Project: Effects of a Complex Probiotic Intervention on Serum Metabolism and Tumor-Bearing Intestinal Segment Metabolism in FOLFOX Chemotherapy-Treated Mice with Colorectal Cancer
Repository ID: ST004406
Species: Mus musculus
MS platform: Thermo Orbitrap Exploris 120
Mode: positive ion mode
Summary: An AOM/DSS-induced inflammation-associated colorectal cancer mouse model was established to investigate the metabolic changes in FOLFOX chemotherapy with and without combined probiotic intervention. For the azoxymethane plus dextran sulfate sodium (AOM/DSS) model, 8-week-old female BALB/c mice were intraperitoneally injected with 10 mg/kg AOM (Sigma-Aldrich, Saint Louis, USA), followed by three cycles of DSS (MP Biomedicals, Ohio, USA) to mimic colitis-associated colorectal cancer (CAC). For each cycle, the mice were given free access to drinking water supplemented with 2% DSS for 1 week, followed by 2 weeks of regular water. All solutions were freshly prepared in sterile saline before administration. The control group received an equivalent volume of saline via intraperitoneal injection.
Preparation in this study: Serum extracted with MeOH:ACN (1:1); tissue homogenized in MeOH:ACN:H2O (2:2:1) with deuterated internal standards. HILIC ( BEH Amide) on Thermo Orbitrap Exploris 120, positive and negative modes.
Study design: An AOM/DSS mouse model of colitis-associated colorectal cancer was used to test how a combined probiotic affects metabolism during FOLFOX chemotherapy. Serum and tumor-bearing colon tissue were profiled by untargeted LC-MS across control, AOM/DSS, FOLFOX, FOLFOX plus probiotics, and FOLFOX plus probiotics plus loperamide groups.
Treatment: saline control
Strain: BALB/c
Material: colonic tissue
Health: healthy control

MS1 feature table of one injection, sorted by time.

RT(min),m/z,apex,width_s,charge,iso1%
1.61,154.097,2.3e5,5,-,-
1.61,231.058,1.9e5,21,-,-
1.61,107.967,1.9e5,12,-,-
1.61,175.086,1.9e5,25,-,-
1.61,474.294,1.9e5,7,-,-
1.62,396.311,1.2e6,9,1,25
1.62,136.062,9.8e5,21,-,-
1.62,163.050,7.9e5,21,-,-
1.62,90.186,6.8e5,6,-,-
1.62,394.295,6.8e5,7,1,26
1.62,799.668,6.1e5,8,1,59
1.62,831.634,4.3e5,6,1,45
1.62,165.066,4.1e5,22,-,-
1.62,90.297,3.4e5,6,-,-
1.62,847.609,3.1e5,5,1,51
1.62,90.410,3.1e5,7,-,-
1.62,823.607,2.5e5,5,1,53
1.62,113.071,2.4e5,21,-,-
1.63,590.454,9.6e5,7,1,42
1.63,286.089,8.6e5,7,-,-
1.63,142.035,7.4e5,24,-,-
1.63,118.032,6.9e5,20,-,-
1.63,293.059,6.6e5,14,1,16
1.63,464.386,5.3e5,5,1,28
1.63,78.287,5.1e5,3,-,-
1.63,797.654,3.2e5,7,-,-
1.63,431.274,3.0e5,5,-,-
1.63,149.071,2.9e5,22,-,-
1.63,335.127,2.8e5,5,-,-
1.63,805.621,2.8e5,9,1,48
1.63,227.114,2.4e5,7,-,-
1.63,226.089,2.2e5,5,-,-
1.65,783.637,2.6e6,6,1,53
1.65,302.063,8.1e5,8,-,-
1.65,707.593,7.0e5,10,1,19
1.65,781.622,5.4e5,6,1,55
1.65,588.439,4.5e5,5,1,35
1.65,320.096,4.5e5,5,-,-
1.65,416.300,4.3e5,7,-,-
1.65,779.605,4.2e5,8,1,56
1.65,576.438,3.4e5,5,1,29
1.65,795.577,3.2e5,5,1,47
1.65,168.025,2.3e5,13,-,-
1.65,380.185,2.1e5,5,-,-
1.65,771.638,2.0e5,6,-,-
1.65,395.241,1.9e5,3,-,-
1.66,727.568,9.0e5,9,1,41
1.66,336.070,7.7e5,5,-,-
1.66,127.098,4.1e5,15,-,-
1.66,337.237,3.2e5,9,-,-
1.66,418.316,2.9e5,5,-,-
1.66,97.040,2.5e5,24,-,-
1.66,126.102,2.4e5,22,-,-
1.66,281.099,2.3e5,3,-,-
1.66,84.181,2.3e5,5,-,-
1.66,564.438,2.3e5,4,-,-
1.66,128.082,2.0e5,22,-,-
1.66,329.182,1.9e5,7,-,-
1.67,370.295,2.6e6,7,1,23
1.67,562.423,2.1e6,6,1,35
1.67,77.951,1.0e6,3,-,-
1.67,259.103,8.0e5,5,-,-
1.67,358.295,6.0e5,8,1,25
1.67,392.279,5.9e5,7,1,27
1.67,769.561,4.4e5,8,1,51
1.67,570.389,4.2e5,6,1,37
1.67,90.055,4.0e5,25,-,-
1.67,118.086,2.8e5,25,-,-
1.67,745.620,2.8e5,6,-,-
1.67,100.050,2.0e5,4,-,-
1.67,574.423,2.0e5,5,-,-
1.68,111.055,3.0e6,24,-,-
1.68,181.028,2.8e6,19,1,9
1.68,140.002,2.2e6,23,1,8
1.68,205.060,9.1e5,11,-,-
1.68,167.048,7.3e5,19,-,-
1.68,753.590,5.8e5,7,1,45
1.68,128.143,4.2e5,10,-,-
1.68,546.331,4.2e5,3,-,-
1.68,743.606,4.2e5,6,1,54
1.68,184.003,3.5e5,17,-,-
1.68,586.362,3.2e5,6,-,-
1.68,89.034,3.0e5,12,-,-
1.68,336.138,2.8e5,3,-,-
1.68,755.605,2.5e5,7,-,-
1.68,556.374,2.1e5,6,-,-
1.68,120.102,2.0e5,23,-,-
1.69,546.391,1.4e6,6,1,30
1.69,723.542,1.3e6,7,-,-
1.69,536.407,1.1e6,6,-,-
1.69,739.514,9.6e5,7,1,43
1.69,751.573,7.6e5,7,1,47
1.69,767.545,6.6e5,7,1,74
1.69,560.406,6.3e5,5,1,41
1.69,558.331,5.4e5,5,1,24
1.69,379.295,5.0e5,4,-,-
1.69,158.012,5.0e5,19,-,-
1.69,81.290,4.5e5,7,-,-
1.69,436.355,4.4e5,4,-,-
1.69,988.655,4.4e5,5,-,-
1.69,104.992,4.3e5,17,-,-
1.69,598.387,4.3e5,5,1,41
1.69,86.096,3.4e5,29,-,-
1.69,81.178,3.0e5,6,-,-
1.69,704.641,2.8e5,4,-,-
1.69,726.056,2.2e5,3,-,-
1.69,1004.627,2.1e5,3,-,-
1.70,115.086,8.7e5,7,-,-
1.70,81.066,7.8e5,5,-,-
1.70,542.358,7.6e5,6,1,36
1.70,329.149,6.7e5,4,-,-
1.70,606.294,6.1e5,5,-,-
1.70,600.401,2.7e5,4,-,-
1.70,791.444,2.5e5,3,-,-
1.70,596.372,2.5e5,5,-,-
1.70,356.279,2.4e5,7,-,-
1.70,206.077,2.1e5,8,-,-
1.70,81.402,2.0e5,5,-,-
1.70,82.393,1.9e5,5,-,-
1.71,717.589,1.8e6,7,1,50
1.71,715.575,7.9e5,7,1,53
1.71,368.279,6.3e5,6,-,-
1.71,582.293,5.7e5,5,-,-
1.71,590.320,5.4e5,5,1,49
1.71,152.056,3.6e5,3,-,-
1.71,715.060,3.1e5,4,-,-
1.71,550.386,2.7e5,4,-,-
1.71,80.618,2.7e5,5,-,-
1.71,302.214,2.0e5,3,-,-
1.72,572.370,3.4e6,6,1,39
1.72,532.376,3.1e6,5,1,33
1.72,77.951,2.2e6,5,-,-
1.72,184.073,1.9e6,6,-,-
1.72,78.398,1.1e6,5,-,-
1.72,183.061,1.1e6,18,-,-
1.72,514.328,9.1e5,5,1,42
1.72,724.545,6.1e5,5,-,-
1.72,530.300,4.8e5,4,-,-
1.72,552.343,3.9e5,5,-,-
1.72,410.290,3.2e5,3,-,-
1.72,175.896,2.9e5,4,-,-
1.72,765.427,2.6e5,3,-,-
1.73,518.360,2.3e6,5,1,33
1.73,516.341,1.0e6,6,1,23
1.73,999.710,9.7e5,4,-,-
1.73,496.366,9.3e5,5,-,-
1.73,199.999,8.1e5,19,-,-
1.73,997.697,7.2e5,4,-,-
1.73,154.168,6.5e5,3,-,-
1.73,148.042,6.4e5,5,-,-
1.73,526.327,6.3e5,5,-,-
1.73,166.051,5.3e5,21,-,-
1.73,201.087,3.1e5,4,-,-
1.74,1011.714,2.9e6,5,1,64
1.74,1049.692,1.2e6,4,1,41
1.74,1182.909,1.1e6,3,1,67
1.74,87.044,1.1e6,4,-,-
1.74,1166.881,8.1e5,4,1,81
1.74,1073.691,4.7e5,4,-,-
1.74,72.081,4.0e5,24,-,-
1.74,76.618,3.3e5,5,-,-
1.76,344.279,1.6e6,5,1,23
1.76,199.001,1.4e6,24,-,-
1.76,1047.675,1.2e6,4,1,70
1.76,1009.697,7.4e5,4,-,-
1.76,566.323,6.8e5,5,-,-
1.76,673.529,6.7e5,6,-,-
1.76,109.523,6.5e5,4,-,-
1.76,200.996,5.7e5,24,-,-
1.76,564.411,5.7e5,5,-,-
1.76,546.306,5.3e5,5,-,-
1.76,130.159,5.0e5,23,-,-
1.76,965.635,5.0e5,4,-,-
1.76,1033.658,4.6e5,3,-,-
1.76,75.061,4.6e5,5,-,-
1.76,995.680,3.5e5,3,-,-
1.76,123.273,2.5e5,3,-,-
1.76,126.589,1.8e5,4,-,-
1.77,955.650,2.1e6,4,1,52
1.77,1023.677,1.9e6,4,1,75
1.77,967.653,1.7e6,5,1,48
1.77,528.307,1.3e6,7,1,36
1.77,951.617,8.6e5,5,1,60
1.77,446.300,8.6e5,3,-,-
1.77,608.463,7.3e5,4,-,-
1.77,1007.641,6.8e5,5,1,66
1.77,106.743,6.3e5,3,-,-
1.77,510.295,6.0e5,3,-,-
1.77,1027.705,5.5e5,4,-,-
1.77,109.634,5.1e5,3,-,-
1.77,949.596,5.1e5,3,-,-
1.77,103.293,4.9e5,4,-,-
1.77,342.264,4.0e5,3,-,-
1.77,126.591,3.5e5,4,-,-
1.78,953.635,1.6e6,3,1,40
1.78,606.449,1.4e6,4,1,38
1.78,530.324,9.0e5,5,-,-
1.78,1005.631,5.4e5,7,-,-
1.79,957.666,3.0e6,5,1,57
1.79,106.632,2.4e6,3,-,-
